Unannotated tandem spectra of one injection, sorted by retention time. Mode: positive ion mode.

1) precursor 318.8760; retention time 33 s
mz | rel. int.
----- | -----
84.9603 | 1000
102.9707 | 215
120.9812 | 106
132.9029 | 47
143.9966 | 44
158.9279 | 37
176.9387 | 60
178.9338 | 61
188.9181 | 39
204.9331 | 70
206.9291 | 281
214.9175 | 55
216.9506 | 201
222.9433 | 33
224.9396 | 231
228.9004 | 68
232.9281 | 220
234.9612 | 224
246.9107 | 53
250.9389 | 106
256.8951 | 124
258.9286 | 34
274.9058 | 225
292.9165 | 54
313.8838 | 45
316.9200 | 39

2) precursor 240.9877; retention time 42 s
mz | rel. int.
----- | -----
84.9602 | 877
102.9706 | 150
120.9811 | 54
162.9735 | 551
180.9841 | 1000
198.9949 | 61
222.8990 | 49

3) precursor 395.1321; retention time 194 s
mz | rel. int.
----- | -----
109.0651 | 85
124.0757 | 76
133.1016 | 82
147.0803 | 88
151.0755 | 75
159.1175 | 100
161.0593 | 78
161.0957 | 94
171.0798 | 75
173.0967 | 111
177.0911 | 83
197.0953 | 77
199.1111 | 85
211.1117 | 81
225.1284 | 100
227.1071 | 109
229.0858 | 79
232.0706 | 89
233.0795 | 116
269.1166 | 81
271.1341 | 89
285.1155 | 80
297.1123 | 106
313.1084 | 79
313.1436 | 79
331.1165 | 87
332.1136 | 82
350.1223 | 87
350.1595 | 75
359.1131 | 115
359.1602 | 90
360.1118 | 120
377.1245 | 152
377.1664 | 189
378.1232 | 179
395.1333 | 1000

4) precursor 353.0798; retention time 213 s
mz | rel. int.
----- | -----
95.0497 | 45
99.0447 | 44
109.0651 | 43
119.0858 | 42
121.0652 | 54
123.0807 | 48
125.0604 | 72
133.1015 | 42
137.0598 | 42
139.0755 | 141
145.0069 | 48
149.0965 | 56
157.1018 | 52
159.0808 | 46
166.0864 | 86
173.0964 | 66
175.1121 | 60
177.0914 | 53
185.0965 | 50
187.1122 | 47
201.0918 | 56
201.1278 | 52
215.1066 | 59
219.1002 | 71
227.1065 | 48
229.1230 | 63
247.0965 | 47
257.1181 | 43
275.1297 | 44
307.1168 | 54
317.1401 | 80
335.1113 | 97
335.1535 | 121
336.1116 | 49
336.1483 | 62
353.0803 | 1000

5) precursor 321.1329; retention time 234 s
mz | rel. int.
----- | -----
93.0704 | 317
109.0653 | 392
123.0807 | 390
135.0808 | 330
139.0869 | 564
143.0854 | 325
145.1009 | 436
155.1182 | 311
157.1013 | 415
159.0805 | 325
159.1172 | 401
161.0966 | 323
163.0754 | 378
173.0961 | 464
187.1115 | 622
189.0914 | 311
197.0965 | 302
201.0911 | 304
201.1283 | 305
205.1230 | 311
211.1116 | 289
215.1066 | 652
219.1022 | 393
229.1225 | 324
233.1179 | 400
243.1018 | 368
243.1383 | 339
249.1478 | 627
257.1147 | 508
258.1128 | 313
261.1153 | 301
275.1334 | 642
276.1270 | 305
285.1143 | 457
303.1299 | 1000
303.1667 | 984

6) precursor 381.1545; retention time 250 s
mz | rel. int.
----- | -----
81.0706 | 166
107.0859 | 192
109.0652 | 230
135.0806 | 191
147.0804 | 187
149.0964 | 184
157.1011 | 227
159.0800 | 221
163.0756 | 196
173.0961 | 232
177.0914 | 180
187.1113 | 229
189.0915 | 195
201.0913 | 274
203.1071 | 176
211.1124 | 214
213.1276 | 174
215.1072 | 250
229.1222 | 262
239.1078 | 178
257.1165 | 320
271.1332 | 291
275.1282 | 245
285.1122 | 213
299.1283 | 277
299.1639 | 179
317.1396 | 365
327.1231 | 195
335.1487 | 261
345.1346 | 405
345.1719 | 198
346.1317 | 232
363.1434 | 552
363.1840 | 196
364.1410 | 377
381.1493 | 1000

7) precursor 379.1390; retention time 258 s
mz | rel. int.
----- | -----
107.0858 | 149
123.0808 | 196
135.0804 | 162
137.0598 | 146
157.1016 | 162
159.0803 | 198
173.0960 | 240
177.0901 | 189
185.0958 | 177
187.1116 | 163
199.1119 | 170
203.1062 | 158
213.1280 | 174
215.1066 | 176
227.1069 | 252
229.1203 | 158
241.1221 | 214
255.1005 | 210
255.1388 | 212
257.1178 | 147
269.1178 | 181
269.1535 | 165
271.1327 | 175
273.1117 | 146
287.1271 | 169
297.1479 | 213
301.1435 | 152
315.1284 | 226
315.1556 | 252
325.1430 | 160
333.1323 | 179
343.1171 | 180
343.1553 | 327
361.1281 | 435
361.1661 | 385
379.1363 | 1000

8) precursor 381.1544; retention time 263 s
mz | rel. int.
----- | -----
99.0446 | 209
109.0652 | 216
119.0860 | 272
123.0809 | 216
133.1013 | 197
135.0805 | 215
147.0806 | 203
151.0754 | 197
161.0966 | 221
171.1169 | 198
173.0954 | 265
177.0914 | 203
187.1118 | 275
189.0906 | 215
201.0908 | 237
211.1116 | 258
213.1277 | 250
215.1063 | 325
229.1217 | 321
257.1172 | 391
271.1334 | 321
275.1278 | 213
299.1285 | 275
299.1646 | 240
303.1231 | 273
317.1383 | 456
327.1224 | 203
327.1609 | 206
335.1490 | 235
345.1339 | 453
345.1713 | 221
346.1326 | 328
363.1388 | 645
363.1814 | 247
364.1415 | 358
381.1504 | 1000

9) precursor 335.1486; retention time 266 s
mz | rel. int.
----- | -----
105.0701 | 122
109.0652 | 124
119.0856 | 126
123.0807 | 126
135.0805 | 140
138.0913 | 379
147.0806 | 127
150.0548 | 132
151.0752 | 141
157.1010 | 156
159.0805 | 124
159.1168 | 122
161.0955 | 144
171.1163 | 137
173.0958 | 143
183.1171 | 124
187.1115 | 202
201.0911 | 175
203.1069 | 148
211.1110 | 189
215.1064 | 187
225.1264 | 146
229.1212 | 278
243.1369 | 189
253.1234 | 140
257.1179 | 267
271.0997 | 130
271.1333 | 363
275.1293 | 141
289.1451 | 219
299.1298 | 209
299.1655 | 125
317.1041 | 181
317.1420 | 401
317.1843 | 130
335.1529 | 1000

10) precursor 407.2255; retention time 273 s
mz | rel. int.
----- | -----
95.0496 | 21
109.0650 | 28
123.0807 | 23
135.0809 | 32
159.0806 | 24
161.0960 | 26
171.1171 | 21
173.0962 | 21
175.0753 | 23
183.1170 | 22
203.1066 | 22
211.1113 | 22
213.1273 | 23
223.1119 | 20
225.1273 | 21
227.1068 | 23
237.1275 | 21
241.1224 | 23
253.1226 | 23
265.1224 | 26
269.1178 | 27
283.1329 | 39
297.1490 | 37
301.1437 | 24
307.1320 | 26
325.1438 | 33
343.1550 | 45
353.1390 | 22
361.1695 | 22
371.1481 | 39
371.1869 | 25
372.1476 | 21
389.1216 | 33
389.1619 | 76
390.1582 | 28
407.2245 | 1000

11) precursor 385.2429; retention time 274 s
mz | rel. int.
----- | -----
83.0498 | 430
89.0603 | 548
93.0704 | 325
95.0497 | 305
97.0652 | 299
103.0758 | 427
105.0703 | 311
109.0650 | 373
119.0859 | 281
121.0650 | 369
123.0806 | 503
133.1012 | 317
135.0806 | 335
147.0807 | 306
149.0965 | 309
157.1019 | 332
161.0962 | 369
163.0755 | 306
165.0913 | 303
173.0961 | 320
177.0911 | 324
187.1120 | 399
189.0910 | 441
215.1069 | 329
243.1017 | 339
261.1126 | 283
304.1244 | 320
304.1601 | 297
322.1346 | 366
332.1207 | 443
332.1563 | 385
350.1280 | 1000
350.1672 | 595
367.1242 | 440
367.1690 | 633
368.1357 | 684

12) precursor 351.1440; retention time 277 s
mz | rel. int.
----- | -----
109.0652 | 172
119.0858 | 141
123.0808 | 140
133.1013 | 152
135.0807 | 167
145.1010 | 169
157.1011 | 160
159.0799 | 142
159.1166 | 173
161.0961 | 151
163.0752 | 149
173.0960 | 158
185.0960 | 155
187.1122 | 204
189.0908 | 147
199.1119 | 251
201.1277 | 174
203.1060 | 157
213.1276 | 160
217.1219 | 173
227.1066 | 230
227.1419 | 156
231.1378 | 147
241.1216 | 184
243.1382 | 159
245.1169 | 308
269.1170 | 193
269.1522 | 141
273.1128 | 222
287.1282 | 374
305.1395 | 233
315.1233 | 303
315.1602 | 202
333.1344 | 413
333.1729 | 198
351.1419 | 1000

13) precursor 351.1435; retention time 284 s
mz | rel. int.
----- | -----
109.0651 | 148
119.0857 | 180
123.0805 | 146
135.0803 | 146
147.0806 | 152
159.0808 | 138
161.0957 | 170
171.1167 | 141
173.0964 | 194
175.1117 | 185
187.1119 | 136
189.0907 | 138
199.1116 | 217
201.1270 | 149
203.1062 | 187
213.1262 | 174
217.1225 | 230
227.1067 | 216
227.1425 | 144
231.1012 | 168
241.1218 | 204
245.1158 | 225
259.1328 | 166
269.1175 | 174
269.1520 | 142
273.1115 | 197
273.1459 | 134
287.1281 | 330
287.1638 | 138
291.1233 | 218
305.1366 | 277
315.1228 | 249
315.1591 | 217
333.1337 | 410
333.1707 | 250
351.1422 | 1000

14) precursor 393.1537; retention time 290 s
mz | rel. int.
----- | -----
109.0649 | 130
119.0856 | 133
123.0809 | 133
133.1010 | 134
157.1014 | 123
159.0803 | 129
161.0959 | 156
173.0960 | 159
189.0901 | 138
203.1069 | 119
213.1271 | 134
223.1130 | 124
225.1278 | 137
227.1064 | 158
241.1220 | 149
255.1390 | 125
259.1330 | 119
269.1172 | 166
269.1545 | 134
283.1336 | 161
287.1282 | 157
297.1505 | 117
301.1434 | 132
311.1282 | 146
313.1413 | 137
315.1227 | 135
329.1386 | 210
329.1752 | 167
347.1463 | 258
357.1299 | 159
357.1751 | 183
358.1688 | 169
375.1426 | 405
375.1826 | 279
376.1412 | 133
393.1524 | 1000

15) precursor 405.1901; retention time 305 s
mz | rel. int.
----- | -----
105.0706 | 355
119.0858 | 327
121.0650 | 306
123.0806 | 337
135.0807 | 343
149.0962 | 300
151.0756 | 306
157.1013 | 291
173.0963 | 297
175.0757 | 323
187.1119 | 314
199.1119 | 304
227.1069 | 331
229.1225 | 338
245.1279 | 320
253.1231 | 471
267.1382 | 331
281.1176 | 352
281.1537 | 303
295.1333 | 321
299.1299 | 329
299.1650 | 320
313.1440 | 379
323.1265 | 290
323.1644 | 321
327.0919 | 397
341.1433 | 476
341.1740 | 461
343.1541 | 320
345.1010 | 378
359.1510 | 430
369.1334 | 343
369.1736 | 439
373.1026 | 782
387.1390 | 1000
387.1882 | 792

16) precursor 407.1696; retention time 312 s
mz | rel. int.
----- | -----
109.0651 | 165
123.0807 | 175
133.1016 | 139
135.0805 | 185
151.0755 | 133
157.1013 | 167
159.0809 | 140
161.0963 | 176
163.0748 | 151
173.0964 | 133
177.0911 | 173
203.1073 | 146
213.1270 | 165
215.1077 | 141
227.1071 | 134
241.1230 | 151
245.1180 | 133
255.1386 | 213
283.1336 | 207
297.1485 | 194
301.1436 | 134
315.1593 | 134
325.1435 | 215
325.1799 | 132
329.1384 | 153
343.1541 | 322
361.1655 | 193
361.9201 | 238
371.1467 | 331
371.1930 | 161
372.1479 | 165
389.1566 | 404
389.2060 | 212
389.9158 | 209
390.1175 | 290
407.1659 | 1000

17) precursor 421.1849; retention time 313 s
mz | rel. int.
----- | -----
105.0703 | 174
107.0857 | 214
109.0653 | 206
119.0858 | 161
123.0806 | 212
133.1013 | 158
135.0806 | 194
145.1017 | 189
147.0806 | 169
151.0753 | 191
157.1014 | 224
163.0750 | 213
173.0959 | 199
187.1119 | 186
189.0906 | 223
199.1118 | 160
201.0910 | 172
211.1121 | 180
213.1273 | 156
217.0858 | 228
227.1067 | 162
241.1223 | 176
269.1540 | 174
283.1325 | 156
293.1544 | 167
297.1486 | 227
311.1638 | 162
325.1434 | 171
339.1588 | 255
357.1716 | 318
385.1644 | 357
386.1645 | 170
403.1351 | 195
403.1769 | 547
404.1724 | 176
421.1903 | 1000

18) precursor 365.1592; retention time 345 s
mz | rel. int.
----- | -----
93.0704 | 270
109.0652 | 395
119.0859 | 302
121.0649 | 253
133.1013 | 317
135.0809 | 322
145.1011 | 286
149.0959 | 264
157.1010 | 325
159.1165 | 258
161.0962 | 262
163.0755 | 272
171.1163 | 267
173.0965 | 275
175.1118 | 299
177.0907 | 280
187.1117 | 370
213.1270 | 332
217.1219 | 267
227.1431 | 267
241.1228 | 320
243.1380 | 282
255.1381 | 318
259.1331 | 428
273.1490 | 363
283.1329 | 335
283.1689 | 258
287.1637 | 285
301.1435 | 634
301.1801 | 357
319.1540 | 494
329.1382 | 454
329.1748 | 507
347.1482 | 798
347.1858 | 584
365.1574 | 1000

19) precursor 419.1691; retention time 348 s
mz | rel. int.
----- | -----
95.0862 | 100
107.0858 | 109
109.0652 | 96
121.0652 | 86
123.0808 | 121
133.1015 | 89
135.0806 | 120
137.0598 | 104
137.0961 | 85
145.1014 | 98
151.0757 | 99
157.1014 | 87
159.0806 | 93
163.0755 | 85
173.0959 | 127
175.0754 | 88
175.1124 | 86
177.0914 | 90
187.1110 | 106
199.1123 | 103
229.1227 | 100
239.1076 | 88
295.1327 | 101
313.1430 | 93
337.1438 | 94
337.1772 | 113
355.1527 | 143
355.1907 | 94
357.1689 | 139
365.1752 | 84
373.1613 | 134
383.1439 | 140
383.1917 | 121
401.1530 | 281
401.2040 | 207
419.1681 | 1000

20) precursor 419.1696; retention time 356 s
mz | rel. int.
----- | -----
93.0701 | 89
95.0491 | 82
95.0862 | 102
105.0698 | 82
107.0862 | 119
109.0652 | 131
121.0644 | 91
123.0806 | 117
133.1016 | 106
135.0802 | 82
137.0956 | 88
159.0799 | 83
161.0951 | 104
163.1107 | 89
173.0956 | 82
175.1114 | 123
185.0961 | 101
187.1113 | 94
199.0744 | 91
217.0849 | 92
271.1315 | 82
295.1672 | 91
309.1470 | 93
313.1415 | 89
313.1786 | 84
337.1415 | 89
337.1786 | 114
355.1539 | 130
355.1917 | 102
373.1617 | 100
373.2000 | 85
383.1445 | 160
383.1873 | 112
401.1510 | 300
401.1944 | 177
419.1646 | 1000

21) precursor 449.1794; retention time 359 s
mz | rel. int.
----- | -----
95.0859 | 82
105.0700 | 59
107.0856 | 69
109.0652 | 78
109.1014 | 53
119.0854 | 60
121.1014 | 82
123.0806 | 80
133.1009 | 67
135.0806 | 99
145.1008 | 56
149.0956 | 71
153.0904 | 49
157.1011 | 60
159.0801 | 52
159.1168 | 63
161.0961 | 55
163.0750 | 49
173.0963 | 62
175.1111 | 73
177.0905 | 59
185.0957 | 51
189.0909 | 51
191.1064 | 51
203.1065 | 60
367.1902 | 60
385.1588 | 96
387.1790 | 123
395.1844 | 50
403.1737 | 69
405.2737 | 102
413.1529 | 53
413.1938 | 84
431.1627 | 134
431.2115 | 61
449.1758 | 1000

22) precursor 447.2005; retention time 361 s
mz | rel. int.
----- | -----
81.0704 | 491
95.0496 | 476
95.0858 | 496
97.0653 | 431
105.0704 | 459
107.0860 | 517
109.0652 | 551
119.0859 | 539
121.0653 | 388
121.1017 | 438
123.0807 | 608
133.1012 | 562
135.0804 | 629
137.0963 | 415
145.1012 | 674
149.0600 | 493
149.0966 | 430
151.0756 | 454
157.1014 | 485
159.0806 | 473
159.1171 | 418
161.0963 | 572
165.0913 | 409
173.0962 | 611
175.1120 | 438
187.1116 | 461
189.0914 | 469
199.1115 | 468
203.1077 | 400
215.1071 | 500
323.1642 | 525
341.1744 | 568
383.1861 | 757
411.1779 | 786
429.1483 | 555
429.1948 | 1000

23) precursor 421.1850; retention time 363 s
mz | rel. int.
----- | -----
95.0497 | 230
95.0861 | 214
107.0860 | 219
109.0652 | 281
119.0860 | 223
123.0807 | 238
131.0857 | 216
135.0806 | 300
145.1016 | 226
147.0809 | 231
149.0966 | 217
151.0756 | 217
157.1019 | 238
159.1170 | 211
161.0964 | 229
165.0914 | 213
171.1171 | 200
173.0963 | 281
175.1113 | 250
177.0916 | 198
189.0916 | 231
199.1111 | 250
213.1275 | 202
227.1067 | 203
297.1494 | 268
339.1594 | 344
357.1703 | 389
367.1541 | 203
375.1832 | 248
385.1591 | 285
385.2063 | 329
386.2046 | 444
403.1708 | 609
403.2160 | 249
404.1757 | 203
421.1836 | 1000

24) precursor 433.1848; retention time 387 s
mz | rel. int.
----- | -----
81.0709 | 121
93.0706 | 130
95.0863 | 128
97.0657 | 122
105.0705 | 129
107.0863 | 157
109.0655 | 143
109.1018 | 133
111.0811 | 130
119.0865 | 137
121.0654 | 130
123.0804 | 191
133.1010 | 171
135.0806 | 226
145.1011 | 186
149.0969 | 148
157.1017 | 136
159.1175 | 125
161.0962 | 208
171.1178 | 141
173.0965 | 124
177.0918 | 124
185.0966 | 138
187.1122 | 156
281.1544 | 127
295.1706 | 143
309.1490 | 131
351.1594 | 131
369.1668 | 167
369.2077 | 138
387.1782 | 199
397.1639 | 130
397.2081 | 180
415.1678 | 274
415.2196 | 232
433.1833 | 1000

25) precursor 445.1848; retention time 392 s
mz | rel. int.
----- | -----
81.0705 | 140
83.0497 | 149
95.0860 | 173
105.0701 | 159
107.0859 | 243
109.0649 | 162
119.0858 | 151
121.0649 | 126
121.1013 | 204
123.0807 | 147
131.0857 | 157
133.1014 | 185
135.0805 | 183
145.1017 | 178
149.0961 | 132
159.0809 | 124
159.1170 | 142
163.1116 | 135
173.0958 | 258
175.1123 | 133
177.0911 | 147
185.0969 | 126
187.1118 | 146
189.0912 | 138
199.1119 | 152
203.1063 | 126
215.1069 | 122
313.1435 | 134
363.1940 | 135
381.1686 | 164
381.2079 | 150
399.2156 | 167
409.2018 | 153
427.1707 | 205
427.2213 | 251
445.1803 | 1000

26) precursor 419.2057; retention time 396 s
mz | rel. int.
----- | -----
81.0705 | 397
93.0703 | 337
95.0860 | 340
97.0652 | 305
105.0701 | 319
107.0858 | 401
109.0651 | 446
109.1014 | 377
119.0858 | 379
123.0805 | 393
133.1015 | 450
135.0805 | 356
137.0960 | 368
145.1010 | 392
149.0964 | 355
151.0752 | 366
157.1012 | 359
161.0960 | 348
163.0752 | 324
171.1171 | 332
173.0960 | 354
175.1113 | 467
187.1120 | 373
217.1223 | 322
273.1457 | 545
295.1326 | 340
295.1688 | 516
327.1583 | 360
337.1790 | 352
341.1742 | 346
355.1529 | 310
355.1898 | 495
373.2005 | 347
383.1842 | 640
401.1565 | 549
401.1986 | 1000

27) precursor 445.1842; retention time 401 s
mz | rel. int.
----- | -----
93.0704 | 132
95.0497 | 137
95.0861 | 182
105.0705 | 100
107.0860 | 153
109.1015 | 102
119.0853 | 201
121.0650 | 93
121.1016 | 127
123.0806 | 145
131.0858 | 141
133.1013 | 127
135.0804 | 171
137.0963 | 94
145.1013 | 113
147.1170 | 103
149.0965 | 126
159.0803 | 108
159.1171 | 88
161.0967 | 102
163.0757 | 144
165.0914 | 95
171.1169 | 97
173.0964 | 97
175.1122 | 104
185.0962 | 100
187.1118 | 88
215.1071 | 123
339.1958 | 89
381.1688 | 87
381.2066 | 126
399.2183 | 106
409.2023 | 143
427.1677 | 114
427.2170 | 225
445.1790 | 1000

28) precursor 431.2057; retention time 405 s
mz | rel. int.
----- | -----
81.0706 | 687
95.0860 | 564
105.0702 | 613
107.0858 | 591
109.0651 | 544
109.1014 | 461
119.0858 | 722
121.1013 | 487
123.0804 | 456
133.1013 | 690
135.0804 | 468
137.0962 | 614
147.1170 | 508
149.0964 | 488
157.1012 | 546
159.1174 | 512
161.0962 | 670
175.1120 | 439
183.1171 | 457
189.0911 | 456
191.1071 | 463
193.0862 | 708
201.0910 | 479
213.1276 | 427
307.1688 | 500
325.1795 | 544
339.1963 | 455
353.1753 | 424
367.1907 | 1000
385.0179 | 532
385.1638 | 608
385.2017 | 550
395.1852 | 523
413.1471 | 837
413.1964 | 960
413.2350 | 541

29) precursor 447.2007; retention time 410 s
mz | rel. int.
----- | -----
81.0703 | 165
93.0705 | 180
95.0860 | 230
105.0702 | 229
107.0859 | 253
109.0649 | 216
109.1015 | 175
119.0859 | 279
121.0650 | 165
121.1015 | 185
123.0806 | 203
131.0860 | 169
133.1011 | 172
135.0804 | 237
135.1170 | 172
137.0958 | 187
145.1014 | 251
147.0803 | 186
149.0963 | 273
151.0755 | 165
157.1013 | 204
159.1170 | 223
161.0962 | 240
163.0751 | 162
175.1118 | 161
187.1116 | 197
191.1071 | 164
213.1277 | 183
365.2127 | 217
369.1695 | 166
383.1855 | 323
401.1967 | 247
411.1787 | 210
429.1843 | 431
429.2310 | 280
447.1989 | 1000

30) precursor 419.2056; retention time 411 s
mz | rel. int.
----- | -----
81.0705 | 242
83.0497 | 214
93.0702 | 245
95.0860 | 271
105.0701 | 268
107.0860 | 343
109.0647 | 305
109.1015 | 233
119.0855 | 292
121.0649 | 253
121.1012 | 258
123.0804 | 266
133.1012 | 247
135.0803 | 273
137.0961 | 229
145.1007 | 311
147.0805 | 238
149.0597 | 244
149.0960 | 204
157.1013 | 223
159.1170 | 202
161.0962 | 258
163.0759 | 208
165.0913 | 222
171.1165 | 251
175.1122 | 290
189.0912 | 207
191.1069 | 234
337.1796 | 242
355.1909 | 290
373.2033 | 260
383.1819 | 366
383.2235 | 191
401.1556 | 241
401.1964 | 547
419.2101 | 1000

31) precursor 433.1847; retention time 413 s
mz | rel. int.
----- | -----
81.0704 | 656
93.0702 | 519
95.0859 | 471
105.0701 | 785
107.0855 | 775
109.1014 | 628
119.0858 | 684
121.0651 | 452
121.1014 | 524
123.0805 | 582
133.1013 | 677
135.0803 | 839
145.1015 | 834
147.1167 | 452
149.0960 | 676
157.1012 | 600
159.1162 | 723
161.0968 | 613
165.0907 | 447
171.1173 | 532
173.0964 | 525
173.1328 | 557
175.0753 | 438
175.1116 | 560
177.0911 | 533
177.1277 | 442
183.1170 | 452
189.0910 | 500
189.1277 | 463
191.1063 | 469
351.1954 | 622
369.2052 | 585
387.1800 | 651
397.2006 | 570
415.1741 | 1000
415.2147 | 595

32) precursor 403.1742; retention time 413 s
mz | rel. int.
----- | -----
81.0704 | 75
93.0704 | 104
95.0861 | 90
105.0704 | 68
107.0858 | 106
109.0651 | 71
119.0855 | 108
121.1014 | 79
123.0806 | 103
131.0856 | 70
133.1009 | 97
135.0805 | 84
145.1015 | 68
147.0802 | 61
149.0963 | 73
159.1171 | 71
161.0962 | 71
173.0964 | 63
175.1118 | 73
185.1328 | 64
187.1120 | 67
215.1068 | 80
217.1227 | 71
297.1482 | 76
311.1640 | 90
339.1589 | 93
339.1958 | 136
341.1721 | 71
357.1687 | 70
357.2056 | 117
359.1834 | 68
367.1528 | 69
367.1915 | 87
385.1584 | 149
385.2065 | 197
403.1726 | 1000

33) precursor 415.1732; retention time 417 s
mz | rel. int.
----- | -----
81.0706 | 53
93.0703 | 53
95.0860 | 65
105.0701 | 55
107.0860 | 69
109.1015 | 45
119.0859 | 70
121.0652 | 52
121.1017 | 64
123.0811 | 57
133.1016 | 58
135.0805 | 76
145.1015 | 60
147.0802 | 48
149.0963 | 48
157.1016 | 49
159.1171 | 71
161.0963 | 56
171.1164 | 52
173.0961 | 70
175.1120 | 49
187.1121 | 58
189.0918 | 49
291.1390 | 44
295.1328 | 53
309.1502 | 46
351.1593 | 95
351.1963 | 66
352.1669 | 64
353.1719 | 50
369.1702 | 64
371.1825 | 47
379.1912 | 80
397.1552 | 125
397.2057 | 163
415.1733 | 1000

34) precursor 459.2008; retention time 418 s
mz | rel. int.
----- | -----
81.0705 | 172
93.0704 | 172
95.0859 | 181
99.0446 | 127
105.0702 | 167
107.0859 | 201
109.0651 | 177
109.1016 | 163
119.0857 | 238
121.0650 | 155
121.1016 | 193
123.0807 | 146
133.1013 | 196
135.0805 | 181
137.0967 | 116
143.0855 | 133
145.1014 | 192
147.0805 | 136
147.1167 | 137
149.0963 | 145
157.1013 | 190
159.0803 | 117
161.0961 | 134
163.0757 | 116
165.0917 | 121
171.1168 | 161
173.0964 | 189
189.0914 | 125
209.1332 | 120
377.1743 | 125
395.1833 | 148
397.1989 | 129
423.2197 | 157
441.1870 | 207
441.2325 | 224
459.1974 | 1000

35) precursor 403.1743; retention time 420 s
mz | rel. int.
----- | -----
81.0704 | 94
91.0547 | 83
93.0703 | 87
95.0860 | 80
107.0859 | 115
109.0652 | 99
119.0858 | 118
121.1013 | 75
123.0806 | 145
133.1014 | 95
135.0808 | 108
145.1012 | 132
147.1172 | 94
149.0963 | 78
157.1019 | 112
159.1169 | 82
161.0963 | 81
173.1326 | 78
187.1121 | 83
209.1326 | 79
215.1069 | 75
217.1225 | 89
297.1478 | 92
297.1852 | 85
311.1639 | 91
321.1492 | 74
325.1806 | 87
339.1584 | 126
339.1959 | 149
341.1737 | 79
357.1690 | 124
357.2086 | 118
367.1906 | 154
385.1601 | 219
385.2053 | 228
403.1726 | 1000

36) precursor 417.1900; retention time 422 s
mz | rel. int.
----- | -----
81.0706 | 158
95.0860 | 117
107.0858 | 197
109.0653 | 159
119.0858 | 173
121.1016 | 151
123.0807 | 177
131.0858 | 111
133.1016 | 125
135.0806 | 155
145.1013 | 155
147.0805 | 139
149.0963 | 140
157.1019 | 151
159.1173 | 141
161.0964 | 140
171.1161 | 167
173.0962 | 142
175.1123 | 147
189.0913 | 134
199.1124 | 117
227.1070 | 121
293.1536 | 111
307.1694 | 123
311.1642 | 123
325.1797 | 168
339.1597 | 136
353.1746 | 163
353.2121 | 119
355.1888 | 110
371.1841 | 175
381.1664 | 171
381.2071 | 139
399.1766 | 380
399.2179 | 203
417.1880 | 1000

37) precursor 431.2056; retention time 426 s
mz | rel. int.
----- | -----
81.0706 | 206
83.0498 | 190
93.0704 | 198
95.0860 | 273
97.0651 | 181
105.0700 | 190
107.0858 | 276
109.0650 | 200
109.1013 | 167
111.0811 | 193
119.0857 | 292
121.0651 | 214
123.0807 | 211
133.1012 | 232
135.0805 | 264
145.1011 | 306
147.1169 | 172
149.0964 | 230
159.1168 | 201
161.0596 | 181
161.0958 | 304
163.0751 | 170
173.0963 | 237
187.1114 | 172
225.1276 | 178
229.1229 | 186
271.1331 | 217
325.1803 | 212
349.1791 | 205
367.1910 | 308
385.2009 | 292
395.1856 | 287
413.1544 | 248
413.1948 | 561
413.2403 | 164
431.2110 | 1000

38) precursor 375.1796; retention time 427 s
mz | rel. int.
----- | -----
81.0705 | 94
95.0861 | 100
107.0858 | 120
109.0651 | 95
109.1014 | 87
121.0649 | 104
123.0806 | 108
133.1016 | 99
145.1014 | 105
149.0964 | 95
157.1013 | 113
161.0961 | 105
173.0961 | 110
187.1122 | 93
191.1072 | 88
199.1126 | 87
213.1277 | 117
223.1490 | 85
241.1221 | 88
241.1588 | 96
251.1433 | 96
269.1535 | 117
283.1328 | 91
283.1696 | 101
297.1487 | 97
311.1642 | 188
311.2007 | 115
313.1777 | 97
315.1593 | 115
329.1756 | 181
339.1592 | 98
339.1956 | 117
357.1314 | 93
357.1693 | 305
357.2052 | 300
375.1777 | 1000

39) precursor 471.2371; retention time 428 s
mz | rel. int.
----- | -----
81.0705 | 199
91.0546 | 130
95.0859 | 180
97.0655 | 138
105.0703 | 218
107.0860 | 164
109.1008 | 154
111.0807 | 144
119.0857 | 261
121.0650 | 140
121.1014 | 262
123.0808 | 177
131.0854 | 218
133.1012 | 264
135.0807 | 175
137.0959 | 161
145.1011 | 221
149.0961 | 163
157.1008 | 143
159.0808 | 137
159.1170 | 204
161.0960 | 158
163.0754 | 132
173.0959 | 149
173.1328 | 144
175.1119 | 200
189.0908 | 180
191.1068 | 135
195.0631 | 187
199.1120 | 135
227.1072 | 130
257.1166 | 141
281.1000 | 221
435.2182 | 133
453.1856 | 207
471.2318 | 1000

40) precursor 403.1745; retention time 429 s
mz | rel. int.
----- | -----
95.0858 | 137
105.0702 | 119
107.0858 | 126
109.0651 | 112
119.0858 | 152
121.1012 | 124
123.0807 | 144
131.0854 | 96
133.1008 | 142
135.0803 | 146
145.1012 | 124
149.0962 | 107
157.1013 | 101
159.1171 | 117
171.1169 | 94
173.0961 | 94
175.0755 | 94
213.1278 | 108
229.1220 | 93
251.1436 | 97
269.1533 | 88
297.1470 | 105
297.1843 | 96
311.1638 | 91
321.0607 | 102
321.1850 | 89
325.1802 | 141
339.1586 | 103
339.1949 | 143
357.1672 | 114
357.2058 | 100
367.1531 | 122
367.1931 | 165
385.1595 | 247
385.2039 | 259
403.1722 | 1000

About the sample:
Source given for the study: environmental samples
Acquired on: Q Exactive
Preparation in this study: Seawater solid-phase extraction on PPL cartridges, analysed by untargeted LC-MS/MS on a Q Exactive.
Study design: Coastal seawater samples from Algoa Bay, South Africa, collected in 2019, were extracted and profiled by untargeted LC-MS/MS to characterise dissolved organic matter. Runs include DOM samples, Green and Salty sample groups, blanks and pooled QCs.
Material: coastal sea water DOM
Extract: PPL solid-phase extraction
Project: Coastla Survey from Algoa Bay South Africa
